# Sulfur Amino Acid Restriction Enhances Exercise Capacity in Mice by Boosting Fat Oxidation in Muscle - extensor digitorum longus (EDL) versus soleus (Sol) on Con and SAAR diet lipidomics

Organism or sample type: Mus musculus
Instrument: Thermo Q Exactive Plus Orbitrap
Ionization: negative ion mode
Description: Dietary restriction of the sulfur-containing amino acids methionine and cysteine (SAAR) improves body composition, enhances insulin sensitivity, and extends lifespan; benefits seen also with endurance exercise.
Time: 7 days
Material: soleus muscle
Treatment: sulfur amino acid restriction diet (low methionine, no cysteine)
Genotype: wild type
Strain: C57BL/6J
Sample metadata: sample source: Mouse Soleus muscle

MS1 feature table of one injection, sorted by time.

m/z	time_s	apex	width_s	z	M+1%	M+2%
827.620	1042	5.8e5	11	-	-	-
809.611	1043	8.9e5	18	1	58	-
893.709	1043	7.6e5	14	1	64	-
989.766	1043	5.2e5	20	1	62	22
887.641	1043	4.9e5	11	1	68	22
697.565	1043	2.0e5	8	-	-	-
773.671	1043	1.8e5	33	-	-	-
863.596	1043	1.7e5	13	-	-	-
773.775	1043	1.6e5	10	-	-	-
828.652	1044	1.0e6	10	1	57	17
770.691	1044	1.9e5	14	-	-	-
748.405	1044	1.6e5	10	-	-	-
696.654	1046	7.8e5	7	-	-	-
746.641	1046	6.2e5	66	1	19	-
945.695	1046	3.2e5	14	-	-	-
760.309	1046	2.0e5	15	1	50	-
927.729	1046	1.5e5	21	1	77	-
736.489	1046	1.4e5	40	-	-	-
724.487	1047	5.6e5	39	2	76	-
748.486	1047	5.4e5	43	2	90	-
747.480	1047	3.5e5	32	-	-	-
666.641	1049	1.2e6	10	1	45	-
772.666	1049	4.9e5	121	-	-	-
565.521	1049	3.6e5	10	1	42	-
946.698	1049	3.1e5	17	-	-	-
758.960	1049	2.3e5	18	-	-	-
972.710	1049	1.8e5	17	1	72	-
783.699	1049	1.8e5	13	-	-	-
895.680	1050	5.0e5	13	1	52	-
577.593	1051	1.2e6	39	1	40	10
808.613	1051	9.1e5	8	-	-	-
904.873	1051	2.5e5	10	-	-	-
946.792	1051	2.4e5	8	1	52	-
953.746	1051	2.1e5	18	-	-	-
709.051	1051	1.8e5	8	-	-	-
692.658	1053	1.2e6	11	1	46	9
831.817	1053	5.6e5	13	1	68	22
960.805	1053	4.6e5	10	1	63	-
974.822	1053	3.7e5	10	1	66	29
988.837	1053	2.6e5	10	1	59	-
811.622	1053	2.5e5	14	1	52	-
735.398	1053	2.0e5	8	-	-	-
789.647	1053	1.7e5	7	-	-	-
914.785	1053	1.7e5	7	1	66	-
933.908	1053	1.4e5	6	-	-	-
741.616	1054	9.8e5	126	-	-	-
734.669	1054	4.3e5	11	-	-	-
903.728	1054	2.5e5	15	-	-	-
778.617	1054	2.2e5	7	-	-	-
725.671	1056	3.5e5	45	-	-	-
696.633	1056	1.9e5	42	-	-	-
605.588	1056	1.5e5	40	-	-	-
725.493	1057	5.9e5	25	-	-	-
871.849	1057	2.0e5	14	1	80	-
761.495	1057	1.7e5	36	-	-	-
659.539	1057	1.6e5	8	-	-	-
829.631	1057	1.6e5	10	1	67	-
787.657	1058	5.6e5	61	1	51	-
822.641	1058	5.5e5	10	1	46	-
563.577	1058	4.7e5	46	1	49	-
904.732	1058	1.6e5	18	-	-	-
921.695	1060	1.1e6	14	1	68	-
771.662	1060	8.8e5	124	-	-	-
832.480	1060	7.7e5	11	1	43	12
477.468	1060	6.2e5	11	1	35	-
757.611	1060	4.8e5	114	-	-	-
749.493	1060	3.4e5	31	2	67	-
924.699	1060	2.9e5	14	-	-	-
780.709	1060	2.2e5	14	-	-	-
737.495	1061	1.9e5	31	-	-	-
845.833	1061	1.7e5	14	1	52	-
754.694	1063	6.0e5	10	1	38	-
725.997	1063	4.3e5	22	-	-	-
879.729	1063	1.8e5	24	-	-	-
712.675	1063	1.7e5	10	-	-	-
784.705	1063	1.4e5	25	-	-	-
591.609	1064	7.6e5	39	1	49	-
929.745	1064	4.5e5	17	1	59	-
895.724	1064	3.6e5	14	1	64	-
640.590	1064	1.6e5	18	-	-	-
974.727	1065	7.0e5	13	1	72	-
737.996	1065	1.9e5	32	2	118	-
654.609	1065	1.4e5	54	-	-	-
801.807	1067	9.2e5	11	1	56	17
680.659	1067	4.6e5	10	-	-	-
864.804	1067	3.6e5	10	1	64	-
837.785	1067	2.3e5	10	-	-	-
617.625	1067	2.2e5	11	1	49	-
726.561	1068	6.1e5	11	1	47	-
698.625	1068	4.0e5	13	-	-	-
725.642	1068	3.8e5	13	-	-	-
922.401	1068	2.0e5	10	1	63	-
798.394	1070	4.4e5	13	1	40	38
662.644	1070	2.5e5	10	-	-	-
958.741	1070	1.8e5	18	-	-	-
905.745	1071	3.6e5	21	1	67	-
787.791	1071	1.5e5	21	-	-	-
955.761	1072	4.7e5	15	1	66	-
959.753	1072	2.7e5	18	1	61	-
897.696	1074	6.0e5	13	1	70	56
707.668	1074	3.9e5	70	-	-	-
639.630	1075	3.4e5	24	1	48	-
758.957	1075	2.4e5	8	1	54	-
794.727	1075	1.7e5	13	-	-	-
633.619	1075	1.6e5	25	-	-	-
658.600	1075	1.6e5	20	-	-	-
798.720	1076	2.4e5	13	1	46	-
768.710	1079	2.9e5	11	1	48	-
725.689	1079	2.6e5	6	-	-	-
491.483	1079	1.7e5	14	-	-	-
779.595	1081	3.6e5	82	1	47	-
873.864	1081	3.2e5	15	1	66	-
995.750	1081	1.5e5	15	1	77	-
337.311	1081	1.5e5	229	-	-	-
694.673	1082	1.1e6	10	1	38	-
657.596	1082	2.8e5	25	-	-	-
681.642	1082	1.4e5	18	-	-	-
931.760	1083	5.1e5	20	1	65	-
792.631	1083	3.4e5	10	1	47	-
736.683	1085	1.4e6	8	1	47	-
619.641	1085	1.1e6	36	1	42	10
976.744	1085	7.0e5	15	1	66	-
760.308	1085	2.0e5	18	-	-	-
913.896	1085	1.9e5	13	1	70	-
907.715	1085	1.9e5	38	1	69	-
923.752	1086	6.4e5	25	1	63	16
741.664	1088	8.1e5	131	-	-	-
711.615	1088	1.9e5	6	-	-	-
999.782	1089	1.8e5	27	-	-	-
899.711	1089	1.7e5	13	1	62	47
961.766	1089	1.6e5	14	-	-	-
907.761	1090	5.5e5	11	1	53	-
605.624	1090	4.0e5	40	1	48	-
808.741	1090	1.8e5	13	-	-	-
957.777	1092	5.2e5	15	1	67	-
782.724	1092	4.9e5	13	1	47	-
860.513	1092	4.5e5	11	1	45	-
981.858	1092	2.9e5	13	1	76	-
933.730	1092	2.6e5	18	1	67	-
883.717	1092	2.0e5	15	1	81	-
738.699	1093	7.3e5	10	-	-	-
926.731	1093	3.3e5	14	1	91	39
797.382	1093	2.3e5	28	-	-	-
771.479	1093	2.0e5	21	-	-	-
738.504	1093	1.9e5	17	1	73	-
737.496	1093	1.8e5	21	-	-	-
780.709	1093	1.5e5	25	-	-	-
758.682	1093	1.4e5	6	-	-	-
950.775	1095	7.7e5	15	1	24	-
505.499	1095	5.9e5	10	1	42	-
843.854	1095	5.8e5	11	1	64	-
997.764	1095	5.7e5	98	1	58	-
748.486	1095	5.2e5	35	2	81	-
823.624	1095	4.4e5	56	-	-	-
747.479	1095	3.8e5	20	2	85	-
841.628	1095	2.8e5	223	-	-	-
879.833	1095	2.4e5	10	1	62	-
321.211	1095	2.0e5	88	-	-	-
981.772	1095	1.8e5	25	-	-	-
935.744	1095	1.7e5	42	-	-	-
772.484	1095	1.7e5	22	2	85	-
996.792	1095	1.6e5	24	-	-	-
929.699	1095	1.6e5	8	1	92	-
696.656	1095	1.5e5	18	-	-	-
839.619	1096	1.2e6	151	-	-	-
697.534	1096	6.9e5	8	1	50	-
933.776	1096	4.9e5	13	1	68	-
353.200	1096	3.3e5	120	-	-	-
906.851	1096	3.2e5	10	1	63	-
909.733	1096	2.9e5	14	1	82	-
819.650	1096	1.6e5	145	-	-	-
761.495	1096	1.5e5	32	-	-	-
952.739	1097	4.7e5	31	1	81	40
724.487	1097	4.6e5	17	2	86	-
337.206	1097	1.8e5	25	-	-	-
739.005	1097	1.7e5	18	2	80	-
967.765	1097	1.5e5	81	-	-	-
727.004	1097	1.4e5	14	-	-	-
422.230	1099	9.1e5	95	1	12	-
625.449	1099	4.3e5	17	1	49	-
723.982	1099	2.4e5	17	-	-	-
682.637	1099	2.4e5	27	-	-	-
655.617	1099	2.0e5	21	-	-	-
662.913	1099	1.8e5	80	1	53	-
659.671	1099	1.6e5	14	-	-	-
826.426	1100	6.4e5	11	1	41	36
959.791	1100	2.5e5	25	1	48	-
950.434	1100	2.3e5	10	1	68	-
936.752	1100	2.0e5	17	-	-	-
993.788	1100	1.7e5	27	1	61	-
750.701	1100	1.6e5	10	-	-	-
769.351	1100	1.5e5	36	-	-	-
976.790	1103	6.6e5	17	1	50	17
978.755	1103	2.4e5	32	1	91	-
905.701	1103	2.1e5	20	1	69	-
954.864	1104	1.4e5	7	-	-	-
915.912	1106	2.8e5	11	1	73	-
796.740	1106	2.6e5	13	1	53	-
667.662	1106	2.1e5	25	1	61	-
681.678	1107	3.6e5	21	-	-	-
752.716	1107	2.2e5	10	-	-	-
834.757	1109	1.4e5	8	-	-	-
932.721	1110	1.8e5	21	-	-	-
590.286	1111	2.9e5	8	-	-	-
682.680	1111	1.4e5	25	-	-	-
931.717	1113	1.8e5	17	-	-	-
764.714	1113	1.7e5	8	-	-	-
758.972	1113	1.4e5	17	-	-	-
737.703	1114	1.6e5	42	-	-	-
661.687	1116	7.2e5	39	1	45	-
699.614	1116	4.0e5	7	-	-	-
935.791	1116	3.7e5	11	1	47	-
934.786	1116	2.0e5	11	-	-	-
836.774	1116	1.8e5	21	1	60	-
911.747	1116	1.6e5	11	1	77	-
635.563	1116	1.6e5	11	-	-	-
377.086	1117	2.3e5	84	-	-	-
809.646	1117	1.7e5	7	-	-	-
639.465	1118	9.3e5	15	1	47	10
829.591	1118	4.4e5	8	1	57	39
885.901	1120	4.4e5	13	1	67	22
888.542	1120	2.8e5	10	1	51	-
633.656	1121	6.0e5	39	1	49	-
810.757	1121	3.1e5	11	1	49	-
647.672	1123	3.9e5	24	1	51	-
766.731	1123	3.4e5	11	1	45	-
725.565	1125	1.0e6	10	1	48	13
699.609	1125	4.6e5	13	-	-	-
507.515	1127	1.2e6	14	1	38	-
675.703	1127	5.1e5	39	-	-	-
533.530	1127	2.4e5	11	-	-	-
854.457	1128	5.2e5	13	1	45	36
957.959	1128	2.4e5	13	1	67	-
997.763	1129	3.6e5	24	-	-	-
490.302	1129	2.6e5	70	-	-	-
995.787	1129	2.0e5	26	-	-	-
978.464	1129	2.0e5	8	1	69	-
774.638	1129	1.4e5	86	-	-	-
739.520	1131	2.2e5	8	-	-	-
780.747	1132	1.9e5	28	-	-	-
862.788	1132	1.8e5	22	1	60	-
824.773	1132	1.6e5	19	-	-	-
453.205	1134	2.8e5	50	-	-	-
686.569	1134	1.8e5	46	-	-	-
718.575	1135	6.3e5	78	-	-	-
778.594	1135	5.0e5	29	-	-	-
790.632	1135	2.3e5	45	-	-	-
833.643	1135	2.2e5	8	1	53	-
523.537	1135	1.4e5	24	-	-	-
653.480	1136	8.5e5	19	1	49	12
726.638	1136	7.3e5	78	-	-	-
312.172	1136	7.3e5	123	-	-	-
468.282	1136	3.8e5	71	1	37	-
463.283	1136	3.2e5	78	-	-	-
723.723	1136	2.9e5	33	1	55	-
700.612	1136	2.7e5	28	-	-	-
501.206	1136	1.9e5	54	-	-	-
397.226	1136	1.8e5	123	-	-	-
698.606	1136	1.6e5	43	-	-	-
729.677	1136	1.6e5	7	-	-	-
535.546	1138	6.7e5	28	-	-	-
765.610	1138	5.7e5	72	-	-	-
298.157	1138	3.4e5	124	-	-	-
795.592	1138	1.7e5	29	-	-	-
455.166	1138	1.5e5	72	-	-	-
709.709	1139	2.3e5	31	-	-	-
753.579	1141	2.4e5	162	-	-	-
741.692	1141	1.8e5	29	-	-	-
927.947	1142	2.9e5	14	1	75	-
695.692	1142	1.5e5	26	-	-	-
859.655	1143	4.7e5	11	1	58	46
676.707	1143	2.7e5	39	-	-	-
326.188	1145	7.2e5	146	-	-	-
794.762	1145	2.2e5	11	1	62	-
883.659	1145	2.2e5	19	1	50	-
838.788	1145	1.8e5	15	-	-	-
411.158	1146	9.2e5	77	1	28	35
693.531	1146	9.1e5	8	1	59	17
689.719	1148	3.1e5	26	1	52	-
549.562	1149	1.3e6	28	1	38	11
885.675	1149	1.3e6	10	1	65	45
667.496	1149	6.7e5	15	1	48	-
959.691	1149	2.3e5	10	1	75	-
441.265	1149	1.7e5	61	-	-	-
598.517	1149	1.7e5	45	-	-	-
868.562	1149	1.4e5	70	-	-	-
835.660	1150	6.1e5	10	1	66	43
909.675	1150	5.8e5	13	1	60	-
807.816	1150	1.6e5	28	-	-	-
733.566	1150	1.6e5	84	-	-	-
659.550	1150	1.5e5	88	-	-	-
909.506	1153	7.3e5	13	1	49	-
717.750	1153	4.6e5	35	1	52	-
536.549	1153	2.7e5	29	-	-	-
882.488	1153	2.4e5	13	1	46	43
845.725	1153	2.1e5	14	1	61	-
751.755	1153	2.0e5	24	1	52	-
804.366	1155	3.8e5	18	1	51	73
765.771	1155	2.3e5	31	1	63	-
935.691	1156	7.7e5	11	1	73	-
703.734	1156	6.3e5	35	1	52	-
871.740	1159	2.6e5	15	1	55	-
626.548	1159	1.8e5	46	-	-	-
762.510	1159	1.7e5	17	-	-	-
767.549	1159	1.5e5	7	-	-	-
731.612	1159	1.5e5	77	-	-	-
691.556	1160	5.6e5	49	1	40	33
985.707	1160	1.7e5	17	1	97	-
699.619	1162	7.4e5	40	1	48	-
969.995	1162	1.8e5	15	1	67	-
681.512	1162	1.6e5	14	-	-	-
783.735	1162	1.5e5	28	-	-	-
571.498	1163	1.6e5	29	-	-	-
961.706	1164	9.3e5	8	1	72	52
563.578	1164	4.6e5	15	1	45	-
989.803	1164	2.0e5	14	1	61	-
988.722	1164	2.0e5	10	-	-	-
985.748	1164	1.6e5	8	1	88	-
911.735	1166	4.0e5	11	1	66	-
368.242	1167	1.5e5	40	-	-	-
837.675	1168	2.4e5	8	1	53	-
423.260	1168	1.8e5	38	-	-	-
937.751	1170	9.3e5	10	1	63	21
940.724	1170	4.5e5	11	1	66	20
257.176	1170	2.4e5	116	-	-	-
732.769	1170	1.5e5	28	-	-	-
745.781	1171	3.9e5	36	1	59	-
395.228	1174	1.7e5	72	-	-	-
863.691	1175	1.0e6	8	1	51	40
937.706	1175	7.5e5	10	1	60	-
577.593	1175	6.6e5	18	1	41	-
887.735	1175	4.6e5	8	1	64	-
961.750	1175	4.6e5	10	1	63	-
731.765	1175	2.3e5	28	-	-	-
437.276	1175	1.5e5	70	-	-	-
934.565	1177	7.9e5	10	1	48	19
759.796	1177	2.7e5	40	1	61	-
873.756	1177	2.0e5	15	1	65	-
243.180	1177	1.7e5	84	-	-	-
937.537	1177	1.7e5	8	-	-	-
733.628	1178	1.2e6	8	1	49	-
963.721	1180	5.0e5	10	1	75	56
228.161	1180	1.8e5	74	-	-	-
242.176	1181	1.2e6	78	-	-	-
987.766	1181	4.1e5	10	1	78	-
913.750	1182	1.1e6	11	1	61	22
553.875	1185	3.2e5	82	-	-	-
487.255	1185	1.5e5	70	-	-	-
221.852	1187	4.3e5	84	-	-	-
214.145	1187	1.7e5	74	-	-	-
223.850	1187	1.6e5	79	-	-	-
249.150	1188	5.4e5	74	-	-	-
445.208	1188	1.5e5	68	-	-	-
942.740	1189	3.6e5	13	1	64	-
591.609	1191	2.5e5	13	-	-	-
939.721	1194	4.6e5	8	-	-	-
963.766	1194	4.2e5	10	1	75	-
865.706	1195	6.0e5	8	1	51	35
889.750	1195	5.0e5	10	1	66	-
491.340	1195	1.5e5	53	-	-	-
966.741	1196	2.3e5	14	-	-	-
405.213	1196	2.3e5	59	-	-	-
553.911	1196	1.7e5	72	-	-	-
407.193	1196	1.5e5	63	-	-	-
491.287	1196	1.5e5	59	-	-	-
465.235	1196	1.4e5	63	-	-	-
762.635	1198	4.0e5	66	-	-	-
329.161	1198	3.8e5	74	-	-	-
447.224	1198	2.3e5	57	-	-	-
391.198	1198	2.2e5	64	-	-	-
699.602	1198	2.2e5	13	1	41	-
331.176	1198	2.1e5	66	-	-	-
451.256	1198	1.6e5	61	-	-	-
891.722	1199	1.1e6	11	1	61	47
431.337	1199	7.8e5	59	-	-	-
317.161	1199	3.9e5	40	-	-	-
241.108	1199	3.8e5	75	-	-	-
748.988	1199	3.0e5	61	-	-	-
989.781	1199	3.0e5	14	1	74	-
347.171	1199	2.5e5	53	-	-	-
387.203	1199	2.4e5	66	-	-	-
357.192	1199	2.4e5	66	-	-	-
488.331	1199	2.2e5	67	-	-	-
283.192	1199	2.1e5	91	-	-	-
207.031	1199	1.9e5	68	-	-	-
253.093	1199	1.9e5	54	-	-	-
275.150	1199	1.8e5	64	-	-	-
475.255	1199	1.8e5	47	-	-	-
489.270	1199	1.7e5	61	-	-	-
477.270	1199	1.7e5	57	-	-	-
429.213	1199	1.6e5	63	-	-	-
389.218	1199	1.5e5	67	-	-	-
505.266	1199	1.5e5	70	-	-	-
421.209	1199	1.5e5	60	-	-	-
493.266	1199	1.4e5	61	-	-	-
915.766	1201	1.2e6	10	1	69	20
373.187	1201	2.8e5	72	-	-	-
415.234	1201	1.8e5	61	-	-	-
375.202	1201	1.6e5	67	-	-	-
250.145	1201	1.6e5	67	-	-	-
